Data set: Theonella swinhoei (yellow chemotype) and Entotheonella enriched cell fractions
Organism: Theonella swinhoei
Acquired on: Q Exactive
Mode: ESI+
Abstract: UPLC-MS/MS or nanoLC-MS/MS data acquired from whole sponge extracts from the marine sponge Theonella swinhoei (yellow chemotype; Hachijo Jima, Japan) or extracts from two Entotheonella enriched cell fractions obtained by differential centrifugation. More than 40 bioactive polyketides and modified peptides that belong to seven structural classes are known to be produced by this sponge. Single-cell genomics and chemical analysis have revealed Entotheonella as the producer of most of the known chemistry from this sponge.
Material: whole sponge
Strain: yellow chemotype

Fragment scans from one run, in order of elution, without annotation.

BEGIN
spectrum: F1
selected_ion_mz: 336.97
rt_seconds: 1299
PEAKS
	89.0603 [37]
	149.0234 [94]
	171.1380 [999]
	172.1412 [84]
	236.8778 [141]
	240.9091 [38]
	253.8797 [40]
	254.8883 [211]
	295.9270 [54]
END

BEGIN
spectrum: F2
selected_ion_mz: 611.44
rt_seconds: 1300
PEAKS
	133.0860 [148]
	167.0555 [96]
	173.0595 [133]
	227.2004 [999]
	228.2038 [172]
	239.0945 [239]
	285.0093 [392]
	286.0095 [116]
	299.0615 [268]
	300.0620 [86]
	355.0696 [453]
	356.0702 [177]
	357.0681 [120]
	418.9949 [118]
END

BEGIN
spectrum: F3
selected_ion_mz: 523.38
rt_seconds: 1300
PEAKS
	113.0601 [254]
	133.0861 [202]
	167.0559 [99]
	199.1694 [139]
	227.2005 [999]
	228.2041 [168]
	299.0615 [137]
	300.0624 [99]
	301.0593 [181]
	407.8165 [125]
	425.8273 [439]
	426.8370 [106]
	443.8379 [246]
	481.8152 [187]
END

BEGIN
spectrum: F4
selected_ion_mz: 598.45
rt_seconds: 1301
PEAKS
	133.0860 [188]
	171.1380 [154]
	227.2004 [326]
	255.2313 [275]
	316.2843 [130]
	360.3105 [269]
	404.3369 [260]
	426.2691 [123]
	448.3631 [299]
	492.3893 [264]
	536.4160 [171]
	580.4420 [642]
	581.4452 [252]
	598.4526 [999]
END

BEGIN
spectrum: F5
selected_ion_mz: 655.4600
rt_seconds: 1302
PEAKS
	167.0704 [55]
	169.1011 [61]
	173.0597 [181]
	175.0756 [88]
	177.1124 [45]
	179.1066 [40]
	181.0860 [88]
	195.0808 [41]
	197.1173 [53]
	227.2005 [999]
	228.2039 [165]
	239.1277 [39]
	241.1436 [45]
	285.1117 [48]
END

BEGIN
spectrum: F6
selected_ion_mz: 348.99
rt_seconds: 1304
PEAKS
	89.0603 [33]
	98.9847 [999]
	113.0601 [85]
	149.0233 [50]
	174.9922 [128]
	176.9891 [234]
	227.2005 [50]
	249.0783 [32]
	252.9969 [34]
	253.8801 [52]
	308.8993 [53]
END

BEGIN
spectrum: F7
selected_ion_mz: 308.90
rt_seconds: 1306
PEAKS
	71.0863 [62]
	89.0602 [31]
	98.9846 [44]
	149.0234 [999]
	150.0266 [103]
	164.9845 [36]
	177.0546 [151]
	189.0208 [64]
	207.0314 [137]
	308.8997 [117]
END

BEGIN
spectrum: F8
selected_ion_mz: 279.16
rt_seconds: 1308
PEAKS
	118.9428 [189]
	136.9532 [121]
	149.0233 [406]
	150.0266 [38]
	160.9895 [470]
	177.0050 [47]
	179.0001 [999]
	180.0024 [59]
	197.0106 [33]
END

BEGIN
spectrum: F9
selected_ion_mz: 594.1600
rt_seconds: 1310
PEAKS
	133.0861 [215]
	167.0557 [171]
	173.0597 [197]
	239.0947 [364]
	285.0095 [999]
	286.0097 [284]
	287.0070 [181]
	299.0616 [453]
	303.0201 [200]
	355.0698 [498]
	356.0704 [201]
	418.9952 [188]
	562.2994 [158]
	577.1346 [328]
END

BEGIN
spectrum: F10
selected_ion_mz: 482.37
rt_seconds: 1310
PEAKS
	105.0339 [73]
	113.0600 [223]
	133.0860 [255]
	149.0233 [53]
	171.1379 [130]
	173.0595 [80]
	177.1122 [54]
	199.1693 [85]
	227.2004 [999]
	228.2038 [194]
	407.8171 [55]
	425.8271 [157]
	426.8282 [54]
	443.8377 [86]
END

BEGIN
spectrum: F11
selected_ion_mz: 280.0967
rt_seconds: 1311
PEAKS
	57.0707 [178]
	72.9378 [52]
	90.9483 [81]
	118.9429 [572]
	136.9532 [352]
	149.0234 [999]
	150.0268 [93]
	160.9895 [545]
	161.9917 [37]
	177.0048 [38]
	179.0001 [968]
	180.0027 [75]
	226.8937 [46]
	230.8678 [42]
END

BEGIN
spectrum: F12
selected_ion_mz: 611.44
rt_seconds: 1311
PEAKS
	133.0860 [152]
	167.0555 [136]
	173.0593 [117]
	227.2004 [999]
	228.2038 [159]
	239.0946 [338]
	285.0093 [503]
	286.0097 [143]
	299.0614 [340]
	300.0621 [102]
	355.0695 [568]
	356.0703 [236]
	357.0679 [154]
	418.9948 [153]
END

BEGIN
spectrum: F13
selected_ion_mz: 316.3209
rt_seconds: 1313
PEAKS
	57.0707 [261]
	69.0706 [108]
	71.0863 [184]
	81.0705 [127]
	83.0861 [96]
	85.1018 [119]
	88.0763 [188]
	89.0603 [109]
	95.0861 [139]
	106.0867 [392]
	109.1016 [102]
	196.9200 [102]
	214.9304 [108]
	316.3206 [999]
END

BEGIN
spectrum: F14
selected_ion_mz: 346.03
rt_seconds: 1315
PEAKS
	89.0602 [61]
	96.0812 [33]
	98.9846 [999]
	133.0859 [43]
	174.9921 [290]
	176.9889 [115]
	250.9998 [31]
	252.9967 [30]
END

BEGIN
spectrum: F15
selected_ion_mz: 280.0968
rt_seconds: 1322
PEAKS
	57.0707 [63]
	72.9378 [41]
	90.9482 [68]
	118.9428 [589]
	136.9532 [373]
	149.0233 [397]
	150.0266 [39]
	160.9894 [518]
	161.9920 [31]
	177.0049 [42]
	179.0000 [999]
	180.0025 [73]
END

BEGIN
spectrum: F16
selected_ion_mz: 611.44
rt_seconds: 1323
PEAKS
	133.0860 [95]
	167.0556 [55]
	173.0593 [71]
	185.1536 [103]
	227.2004 [999]
	228.2037 [162]
	239.0943 [143]
	285.0094 [241]
	286.0095 [62]
	299.0614 [161]
	355.0695 [259]
	356.0701 [98]
	357.0679 [71]
	418.9949 [62]
END

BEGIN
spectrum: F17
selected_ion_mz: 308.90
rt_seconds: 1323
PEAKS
	71.0862 [57]
	98.9846 [36]
	149.0233 [999]
	150.0266 [107]
	164.9844 [37]
	177.0545 [156]
	189.0206 [63]
	207.0313 [124]
	308.8995 [93]
END

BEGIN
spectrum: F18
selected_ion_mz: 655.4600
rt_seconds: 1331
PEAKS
	167.0703 [43]
	169.1012 [47]
	173.0597 [136]
	175.0754 [83]
	177.1125 [35]
	195.0803 [32]
	199.1692 [32]
	227.2004 [999]
	228.2038 [155]
	239.1275 [34]
	241.1434 [36]
	285.1111 [33]
END

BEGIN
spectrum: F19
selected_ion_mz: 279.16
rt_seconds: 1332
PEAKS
	90.9483 [32]
	118.9428 [177]
	136.9533 [139]
	149.0234 [337]
	150.0267 [31]
	160.9895 [481]
	177.0052 [49]
	179.0001 [999]
	180.0026 [61]
END

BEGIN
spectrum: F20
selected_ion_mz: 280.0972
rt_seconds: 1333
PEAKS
	57.0707 [63]
	72.9378 [39]
	90.9482 [72]
	118.9428 [575]
	136.9532 [395]
	149.0233 [383]
	150.0267 [41]
	160.9895 [521]
	161.9917 [32]
	177.0050 [42]
	179.0001 [999]
	180.0025 [71]
	226.8932 [36]
END

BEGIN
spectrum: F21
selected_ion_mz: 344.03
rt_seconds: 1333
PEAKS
	89.0603 [120]
	96.0813 [39]
	98.9846 [999]
	133.0860 [89]
	174.9922 [369]
	176.9890 [74]
	251.0000 [49]
END

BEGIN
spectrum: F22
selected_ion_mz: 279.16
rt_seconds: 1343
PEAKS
	118.9429 [188]
	136.9532 [122]
	149.0234 [342]
	150.0268 [33]
	160.9895 [476]
	177.0052 [46]
	179.0001 [999]
	180.0026 [64]
	197.0107 [32]
	226.8935 [35]
END

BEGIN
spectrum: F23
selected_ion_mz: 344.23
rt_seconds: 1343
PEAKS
	89.0603 [148]
	96.0813 [38]
	98.9847 [999]
	133.0861 [112]
	174.9922 [375]
	176.9891 [77]
	251.0000 [47]
END

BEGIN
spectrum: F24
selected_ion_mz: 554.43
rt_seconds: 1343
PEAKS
	133.0861 [243]
	210.2216 [161]
	227.2005 [766]
	228.2041 [125]
	254.2476 [98]
	255.2316 [634]
	256.2352 [115]
	272.2582 [118]
	316.2845 [303]
	360.3107 [332]
	404.3370 [256]
	448.3631 [185]
	536.4158 [295]
	554.4265 [999]
END

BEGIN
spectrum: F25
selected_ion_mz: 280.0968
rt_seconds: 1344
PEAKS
	57.0707 [70]
	72.9378 [38]
	90.9482 [72]
	118.9429 [582]
	136.9532 [378]
	149.0233 [390]
	150.0267 [39]
	160.9895 [504]
	161.9917 [31]
	177.0050 [39]
	179.0001 [999]
	180.0025 [67]
	226.8933 [39]
END

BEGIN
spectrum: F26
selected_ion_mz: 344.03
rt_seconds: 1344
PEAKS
	89.0603 [136]
	96.0814 [36]
	98.9847 [999]
	133.0861 [102]
	174.9922 [382]
	176.9891 [75]
	251.0000 [51]
END

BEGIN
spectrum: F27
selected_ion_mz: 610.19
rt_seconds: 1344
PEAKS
	133.0861 [154]
	167.0557 [88]
	173.0596 [77]
	227.2005 [999]
	228.2040 [102]
	239.0947 [252]
	285.0095 [380]
	286.0098 [86]
	299.0616 [247]
	300.0620 [67]
	355.0697 [458]
	356.0703 [151]
	357.0681 [68]
	418.9948 [101]
END

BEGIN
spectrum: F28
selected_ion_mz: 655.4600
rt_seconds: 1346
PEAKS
	167.0704 [37]
	169.1011 [45]
	173.0598 [136]
	175.0755 [79]
	175.1329 [31]
	177.1128 [34]
	195.0807 [32]
	197.1174 [32]
	199.1694 [41]
	227.2006 [999]
	228.2040 [167]
	239.1280 [32]
	285.1116 [37]
END

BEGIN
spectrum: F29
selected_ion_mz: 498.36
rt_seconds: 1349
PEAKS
	105.0339 [38]
	113.0601 [254]
	115.0869 [33]
	133.0861 [74]
	173.0714 [32]
	185.1536 [392]
	186.1570 [53]
	199.1693 [306]
	200.1727 [44]
	227.2005 [999]
	228.2038 [209]
	495.8331 [48]
	496.8339 [45]
END

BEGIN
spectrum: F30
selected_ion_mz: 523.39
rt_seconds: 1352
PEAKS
	113.0601 [148]
	133.0860 [145]
	167.0557 [66]
	199.1692 [135]
	227.2005 [999]
	228.2038 [155]
	299.0615 [106]
	300.0620 [66]
	301.0593 [135]
	407.8169 [121]
	425.8273 [357]
	426.8373 [84]
	443.8382 [186]
	481.8160 [152]
END

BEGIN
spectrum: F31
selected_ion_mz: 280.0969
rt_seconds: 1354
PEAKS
	57.0707 [60]
	72.9378 [38]
	90.9482 [66]
	118.9429 [609]
	136.9533 [357]
	149.0233 [345]
	150.0267 [35]
	160.9895 [517]
	161.9918 [35]
	177.0051 [39]
	179.0001 [999]
	180.0025 [68]
	226.8933 [31]
END

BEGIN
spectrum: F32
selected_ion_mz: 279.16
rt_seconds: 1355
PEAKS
	118.9429 [197]
	136.9533 [126]
	149.0234 [285]
	160.9895 [503]
	177.0051 [46]
	179.0001 [999]
	180.0025 [63]
END

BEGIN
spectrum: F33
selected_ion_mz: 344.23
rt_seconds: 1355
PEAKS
	89.0603 [164]
	96.0813 [31]
	98.9847 [999]
	133.0861 [116]
	174.9922 [373]
	176.9891 [74]
	250.9999 [50]
END

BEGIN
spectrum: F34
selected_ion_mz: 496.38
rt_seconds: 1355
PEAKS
	103.0758 [60]
	105.0339 [31]
	113.0601 [39]
	115.0870 [30]
	133.0860 [45]
	173.0712 [31]
	185.1536 [259]
	199.1693 [185]
	227.2005 [999]
	228.2038 [162]
END

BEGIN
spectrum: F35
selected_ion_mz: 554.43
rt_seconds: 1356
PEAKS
	133.0861 [166]
	210.2216 [207]
	227.2006 [539]
	228.2044 [92]
	228.2320 [291]
	254.2477 [97]
	255.2315 [489]
	256.2351 [97]
	382.2436 [75]
	404.3371 [116]
	448.3628 [118]
	536.4158 [568]
	537.4194 [216]
	554.4265 [999]
END

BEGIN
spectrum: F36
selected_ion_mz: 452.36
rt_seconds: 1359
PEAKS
	98.9846 [62]
	103.0758 [44]
	113.0600 [50]
	121.0650 [52]
	127.1118 [31]
	133.0860 [74]
	149.0233 [66]
	171.1379 [41]
	185.1536 [107]
	199.1692 [261]
	227.2004 [999]
	228.2037 [160]
END

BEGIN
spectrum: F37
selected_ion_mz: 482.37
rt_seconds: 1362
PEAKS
	105.0340 [33]
	113.0601 [160]
	133.0860 [212]
	149.0233 [36]
	177.1123 [47]
	199.1692 [101]
	227.2004 [999]
	228.2038 [194]
	401.2871 [39]
	407.8167 [40]
	425.1382 [40]
	425.8273 [112]
	426.8282 [44]
	443.8379 [51]
END

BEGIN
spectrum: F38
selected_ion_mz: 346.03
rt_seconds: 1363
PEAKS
	89.0603 [97]
	98.9846 [999]
	133.0860 [73]
	174.9922 [309]
	176.9890 [121]
	250.9999 [32]
	252.9969 [34]
END

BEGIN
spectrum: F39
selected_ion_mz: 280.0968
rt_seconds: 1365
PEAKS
	57.0707 [125]
	72.9378 [41]
	89.9404 [30]
	90.9482 [78]
	118.9429 [550]
	136.9532 [375]
	149.0233 [752]
	150.0266 [76]
	160.9895 [484]
	161.9932 [30]
	177.0048 [35]
	179.0001 [999]
	180.0026 [71]
	197.0105 [34]
END

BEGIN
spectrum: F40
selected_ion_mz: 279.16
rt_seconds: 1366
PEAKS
	118.9428 [190]
	136.9532 [129]
	149.0233 [318]
	150.0266 [32]
	160.9894 [483]
	177.0050 [48]
	179.0000 [999]
	180.0025 [63]
END

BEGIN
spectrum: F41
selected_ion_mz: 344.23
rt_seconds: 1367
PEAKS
	89.0603 [136]
	98.9846 [999]
	133.0860 [101]
	174.9922 [370]
	176.9890 [76]
	250.9999 [52]
END

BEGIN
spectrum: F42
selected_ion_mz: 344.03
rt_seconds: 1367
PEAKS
	89.0603 [162]
	98.9846 [999]
	133.0860 [122]
	174.9921 [379]
	176.9890 [79]
	251.0000 [50]
END

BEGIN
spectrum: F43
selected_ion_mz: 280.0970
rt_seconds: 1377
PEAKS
	57.0707 [70]
	72.9378 [38]
	90.9482 [71]
	118.9429 [676]
	136.9532 [383]
	149.0233 [396]
	150.0266 [36]
	160.9895 [627]
	161.9918 [40]
	177.0050 [38]
	179.0001 [999]
	180.0025 [67]
	230.8681 [31]
END

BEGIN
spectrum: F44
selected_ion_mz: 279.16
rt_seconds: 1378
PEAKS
	118.9428 [202]
	136.9532 [127]
	149.0233 [310]
	160.9895 [494]
	177.0049 [52]
	179.0001 [999]
	180.0024 [61]
END

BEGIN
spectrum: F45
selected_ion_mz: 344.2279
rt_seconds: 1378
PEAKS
	89.0603 [146]
	98.9846 [999]
	133.0860 [57]
	174.9922 [142]
END

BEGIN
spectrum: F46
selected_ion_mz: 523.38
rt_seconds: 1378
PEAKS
	113.0600 [98]
	133.0860 [108]
	199.1692 [125]
	227.2004 [999]
	228.2037 [169]
	299.0613 [69]
	300.0620 [51]
	301.0591 [100]
	407.8166 [95]
	425.8271 [291]
	426.8273 [65]
	443.8379 [170]
	444.8392 [49]
	481.8153 [136]
END

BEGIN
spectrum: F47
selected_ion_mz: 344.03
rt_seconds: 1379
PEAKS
	89.0603 [198]
	98.9846 [999]
	133.0860 [140]
	174.9922 [373]
	176.9891 [75]
	251.0000 [51]
END

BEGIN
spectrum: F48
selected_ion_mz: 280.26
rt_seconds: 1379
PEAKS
	90.9482 [30]
	118.9428 [217]
	136.9532 [155]
	149.0233 [255]
	160.9895 [503]
	161.9917 [33]
	177.0050 [35]
	179.0001 [999]
	180.0024 [72]
END

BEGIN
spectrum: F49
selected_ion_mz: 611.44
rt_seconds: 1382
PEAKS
	133.0860 [70]
	167.0556 [60]
	199.1690 [56]
	227.2005 [999]
	228.2038 [165]
	239.0946 [149]
	285.0094 [265]
	286.0096 [77]
	299.0614 [174]
	300.0622 [53]
	355.0697 [274]
	356.0703 [111]
	357.0682 [69]
	418.9947 [61]
END

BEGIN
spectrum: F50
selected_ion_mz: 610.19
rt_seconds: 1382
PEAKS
	133.0860 [123]
	167.0556 [77]
	169.0258 [47]
	227.2004 [999]
	228.2038 [103]
	239.0945 [216]
	285.0093 [335]
	286.0098 [79]
	299.0613 [221]
	300.0616 [64]
	355.0695 [377]
	356.0700 [133]
	357.0683 [54]
	418.9948 [75]
END

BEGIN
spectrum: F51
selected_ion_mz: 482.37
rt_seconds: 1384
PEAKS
	105.0340 [40]
	113.0600 [129]
	117.0913 [30]
	133.0860 [238]
	177.1121 [52]
	199.1692 [87]
	227.2004 [999]
	228.2038 [205]
	381.8001 [32]
	407.8160 [48]
	425.1377 [39]
	425.8271 [115]
	426.8282 [38]
	443.8383 [48]
END

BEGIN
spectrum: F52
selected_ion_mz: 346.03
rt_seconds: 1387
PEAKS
	89.0603 [132]
	98.9846 [999]
	133.0860 [89]
	174.9921 [302]
	176.9891 [125]
	250.9999 [33]
	252.9970 [31]
END

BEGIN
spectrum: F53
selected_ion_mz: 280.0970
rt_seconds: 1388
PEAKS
	57.0707 [59]
	72.9378 [41]
	90.9482 [63]
	118.9428 [605]
	136.9532 [349]
	149.0233 [355]
	150.0266 [37]
	160.9894 [498]
	161.9920 [37]
	177.0048 [37]
	179.0000 [999]
	180.0024 [71]
END

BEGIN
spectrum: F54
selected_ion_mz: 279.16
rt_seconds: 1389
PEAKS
	118.9428 [209]
	136.9531 [123]
	149.0233 [272]
	160.9894 [523]
	161.9919 [31]
	177.0050 [46]
	179.0000 [999]
	180.0024 [64]
END

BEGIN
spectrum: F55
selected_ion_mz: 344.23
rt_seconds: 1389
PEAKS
	89.0603 [225]
	96.0813 [34]
	98.9846 [999]
	133.0860 [160]
	174.9922 [368]
	176.9890 [80]
	177.1122 [34]
	251.0000 [49]
END

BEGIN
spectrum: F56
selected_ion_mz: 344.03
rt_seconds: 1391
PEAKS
	89.0603 [170]
	98.9846 [999]
	133.0860 [123]
	174.9921 [369]
	176.9890 [73]
	250.9998 [49]
END

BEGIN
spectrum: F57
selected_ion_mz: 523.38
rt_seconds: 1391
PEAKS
	113.0601 [80]
	133.0860 [99]
	167.0558 [50]
	199.1693 [123]
	227.2005 [999]
	228.2038 [169]
	299.0616 [74]
	300.0620 [53]
	301.0592 [98]
	407.8166 [84]
	425.8271 [247]
	426.8359 [72]
	443.8380 [134]
	481.8158 [109]
END

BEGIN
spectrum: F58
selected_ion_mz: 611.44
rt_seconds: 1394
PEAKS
	133.0861 [92]
	167.0556 [94]
	227.2006 [999]
	228.2039 [155]
	239.0948 [232]
	285.0095 [352]
	286.0097 [90]
	299.0615 [245]
	300.0621 [78]
	303.0202 [59]
	355.0698 [394]
	356.0704 [159]
	357.0679 [97]
	418.9952 [107]
END

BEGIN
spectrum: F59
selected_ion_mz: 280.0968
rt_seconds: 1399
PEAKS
	57.0707 [96]
	72.9378 [40]
	90.9482 [72]
	118.9429 [584]
	136.9532 [360]
	149.0233 [598]
	150.0267 [58]
	160.9895 [488]
	177.0049 [42]
	179.0001 [999]
	180.0026 [62]
	197.0107 [33]
	226.8935 [35]
	230.8683 [36]
END

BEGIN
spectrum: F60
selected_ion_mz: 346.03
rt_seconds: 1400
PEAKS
	89.0603 [138]
	98.9846 [999]
	113.0600 [30]
	133.0860 [98]
	174.9922 [296]
	176.9891 [119]
	251.0000 [32]
	252.9971 [31]
END

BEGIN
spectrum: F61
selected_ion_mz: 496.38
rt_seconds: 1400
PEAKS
	103.0759 [47]
	133.0861 [39]
	199.1693 [179]
	227.2006 [999]
	228.2039 [166]
END

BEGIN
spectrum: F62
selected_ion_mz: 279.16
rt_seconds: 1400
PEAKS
	118.9428 [206]
	136.9532 [122]
	149.0234 [256]
	160.9895 [511]
	177.0051 [49]
	179.0001 [999]
	180.0025 [60]
END

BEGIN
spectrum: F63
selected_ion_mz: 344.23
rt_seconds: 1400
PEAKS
	89.0603 [140]
	98.9846 [999]
	133.0860 [107]
	174.9921 [373]
	176.9890 [75]
	250.9999 [53]
END

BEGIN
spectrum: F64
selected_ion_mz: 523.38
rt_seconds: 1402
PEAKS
	113.0601 [73]
	133.0860 [103]
	167.0557 [59]
	199.1693 [132]
	227.2005 [999]
	228.2040 [161]
	299.0617 [88]
	300.0620 [69]
	301.0591 [120]
	407.8166 [94]
	425.8276 [264]
	426.8274 [61]
	443.8382 [123]
	481.8152 [118]
END

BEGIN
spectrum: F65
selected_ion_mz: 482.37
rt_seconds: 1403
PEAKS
	113.0600 [125]
	117.0913 [37]
	133.0860 [258]
	177.1122 [52]
	199.1692 [104]
	227.2004 [999]
	228.2038 [199]
	381.7997 [33]
	401.2872 [39]
	407.8163 [50]
	425.1380 [40]
	425.8273 [102]
	426.8286 [32]
	443.8383 [41]
END

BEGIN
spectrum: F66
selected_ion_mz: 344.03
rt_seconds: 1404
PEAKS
	89.0603 [144]
	98.9846 [999]
	133.0860 [111]
	174.9922 [382]
	176.9891 [75]
	251.0000 [52]
END

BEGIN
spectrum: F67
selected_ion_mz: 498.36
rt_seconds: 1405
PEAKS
	113.0601 [166]
	133.0861 [125]
	199.1693 [283]
	200.1728 [38]
	227.2005 [999]
	228.2039 [194]
	496.8338 [36]
END

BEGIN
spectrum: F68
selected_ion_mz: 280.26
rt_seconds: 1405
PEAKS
	90.9482 [32]
	118.9428 [222]
	136.9532 [149]
	149.0233 [244]
	160.9895 [521]
	161.9919 [33]
	177.0051 [37]
	179.0001 [999]
	180.0025 [76]
END

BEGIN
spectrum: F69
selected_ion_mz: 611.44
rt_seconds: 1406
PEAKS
	133.0861 [58]
	167.0556 [38]
	173.0596 [34]
	199.1693 [47]
	227.2006 [999]
	228.2038 [162]
	239.0947 [100]
	285.0096 [161]
	286.0096 [45]
	299.0616 [106]
	355.0699 [177]
	356.0703 [69]
	357.0685 [40]
	418.9950 [47]
END

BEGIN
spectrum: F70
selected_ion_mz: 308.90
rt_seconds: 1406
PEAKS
	71.0863 [57]
	149.0233 [999]
	150.0266 [111]
	173.0598 [36]
	177.0546 [155]
	189.0207 [38]
	207.0313 [86]
	308.8997 [66]
END

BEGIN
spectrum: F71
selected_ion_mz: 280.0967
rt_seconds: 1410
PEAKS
	57.0708 [69]
	72.9378 [37]
	90.9482 [67]
	118.9429 [587]
	136.9533 [356]
	149.0234 [424]
	150.0268 [41]
	160.9895 [508]
	161.9918 [31]
	177.0051 [38]
	179.0001 [999]
	180.0028 [66]
	197.0106 [31]
	226.8936 [31]
END

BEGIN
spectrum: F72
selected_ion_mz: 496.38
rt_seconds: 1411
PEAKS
	103.0758 [48]
	133.0860 [41]
	199.1693 [169]
	209.1172 [33]
	227.2005 [999]
	228.2039 [158]
END

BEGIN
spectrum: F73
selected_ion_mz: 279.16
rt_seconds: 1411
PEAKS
	118.9429 [211]
	136.9533 [126]
	149.0234 [280]
	160.9895 [504]
	177.0051 [46]
	179.0001 [999]
	180.0025 [63]
END

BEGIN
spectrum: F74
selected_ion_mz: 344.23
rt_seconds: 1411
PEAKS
	89.0603 [165]
	98.9846 [999]
	133.0860 [123]
	174.9922 [369]
	176.9890 [78]
	251.0000 [53]
END

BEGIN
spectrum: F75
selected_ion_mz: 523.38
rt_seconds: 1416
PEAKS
	113.0600 [57]
	133.0860 [93]
	184.0734 [36]
	199.1692 [128]
	227.2004 [999]
	228.2038 [153]
	299.0614 [52]
	300.0619 [42]
	301.0594 [77]
	407.8164 [79]
	425.8273 [221]
	426.8270 [55]
	443.8383 [104]
	481.8155 [95]
END

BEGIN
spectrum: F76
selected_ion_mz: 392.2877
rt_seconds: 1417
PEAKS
	57.0707 [100]
	71.0863 [126]
	149.0234 [999]
	150.0267 [101]
	227.2005 [57]
END

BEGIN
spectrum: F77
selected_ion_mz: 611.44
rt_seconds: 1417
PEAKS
	133.0860 [51]
	167.0559 [40]
	199.1693 [47]
	227.2005 [999]
	228.2038 [164]
	239.0946 [102]
	285.0095 [174]
	286.0098 [42]
	299.0615 [101]
	300.0623 [36]
	355.0697 [185]
	356.0705 [78]
	357.0680 [38]
	418.9950 [38]
END

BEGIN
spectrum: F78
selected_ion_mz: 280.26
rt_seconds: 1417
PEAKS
	90.9482 [35]
	118.9428 [217]
	136.9532 [147]
	149.0233 [261]
	160.9895 [510]
	161.9919 [35]
	177.0051 [32]
	179.0001 [999]
	180.0024 [76]
	226.8934 [32]
END

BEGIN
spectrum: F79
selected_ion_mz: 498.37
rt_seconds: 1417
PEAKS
	113.0600 [169]
	133.0860 [69]
	199.1692 [280]
	200.1727 [37]
	227.2004 [999]
	228.2037 [205]
	495.8338 [33]
END

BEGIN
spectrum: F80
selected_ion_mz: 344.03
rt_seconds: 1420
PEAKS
	89.0603 [189]
	98.9847 [999]
	133.0861 [144]
	174.9923 [379]
	176.9892 [77]
	251.0001 [48]
END

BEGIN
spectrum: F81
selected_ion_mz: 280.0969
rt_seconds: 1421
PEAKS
	57.0707 [74]
	72.9378 [41]
	90.9483 [69]
	116.9477 [31]
	118.9429 [622]
	136.9533 [350]
	149.0234 [442]
	150.0268 [46]
	160.9896 [488]
	161.9916 [33]
	177.0049 [36]
	179.0002 [999]
	180.0025 [70]
	230.8681 [31]
END

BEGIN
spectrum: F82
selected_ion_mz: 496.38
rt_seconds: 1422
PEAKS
	103.0758 [46]
	133.0861 [37]
	135.0805 [108]
	173.0960 [33]
	184.0734 [30]
	199.1692 [173]
	209.1172 [217]
	210.1203 [38]
	227.2004 [999]
	228.2038 [165]
END

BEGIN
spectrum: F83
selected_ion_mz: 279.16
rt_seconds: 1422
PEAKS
	118.9428 [201]
	136.9532 [131]
	149.0233 [266]
	160.9894 [509]
	161.9919 [31]
	177.0050 [46]
	179.0000 [999]
	180.0025 [63]
END

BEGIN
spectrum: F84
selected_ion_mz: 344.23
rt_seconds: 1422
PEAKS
	89.0603 [183]
	98.9846 [999]
	133.0860 [140]
	174.9921 [373]
	176.9890 [78]
	250.9999 [48]
END

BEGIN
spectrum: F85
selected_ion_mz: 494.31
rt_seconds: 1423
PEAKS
	103.0758 [39]
	133.0860 [34]
	135.0805 [191]
	173.0961 [71]
	209.1172 [439]
	210.1205 [62]
	227.2005 [999]
END

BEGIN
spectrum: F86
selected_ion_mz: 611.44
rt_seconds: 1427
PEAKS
	133.0861 [43]
	167.0559 [33]
	199.1694 [55]
	227.2006 [999]
	228.2038 [162]
	239.0947 [76]
	285.0095 [128]
	286.0098 [33]
	299.0615 [78]
	355.0698 [134]
	356.0704 [58]
	357.0681 [36]
	418.9953 [30]
END

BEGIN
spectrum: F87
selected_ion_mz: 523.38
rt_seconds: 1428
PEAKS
	113.0601 [50]
	133.0861 [71]
	184.0735 [35]
	199.1694 [124]
	227.2006 [999]
	228.2039 [170]
	299.0617 [61]
	300.0624 [51]
	301.0594 [80]
	407.8167 [69]
	425.8274 [188]
	426.8270 [43]
	443.8381 [82]
	481.8153 [78]
END

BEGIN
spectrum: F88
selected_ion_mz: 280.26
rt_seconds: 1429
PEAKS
	90.9482 [35]
	118.9428 [213]
	136.9532 [150]
	149.0233 [343]
	150.0267 [31]
	160.9895 [477]
	177.0050 [37]
	179.0000 [999]
	180.0024 [71]
	197.0106 [33]
	226.8933 [33]
END

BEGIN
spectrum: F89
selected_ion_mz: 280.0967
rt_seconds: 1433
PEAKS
	57.0707 [54]
	72.9378 [38]
	90.9483 [71]
	118.9429 [600]
	136.9532 [384]
	149.0233 [332]
	150.0267 [33]
	160.9895 [531]
	161.9919 [34]
	177.0051 [38]
	179.0001 [999]
	180.0025 [72]
	226.8934 [36]
END

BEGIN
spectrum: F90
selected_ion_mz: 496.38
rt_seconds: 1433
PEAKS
	103.0758 [45]
	133.0860 [39]
	199.1692 [175]
	227.2004 [999]
	228.2037 [164]
END

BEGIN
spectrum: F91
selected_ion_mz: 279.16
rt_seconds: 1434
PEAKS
	118.9428 [196]
	136.9532 [125]
	149.0233 [414]
	150.0267 [35]
	160.9895 [484]
	177.0050 [48]
	179.0001 [999]
	180.0025 [64]
	197.0107 [34]
	230.8681 [30]
END
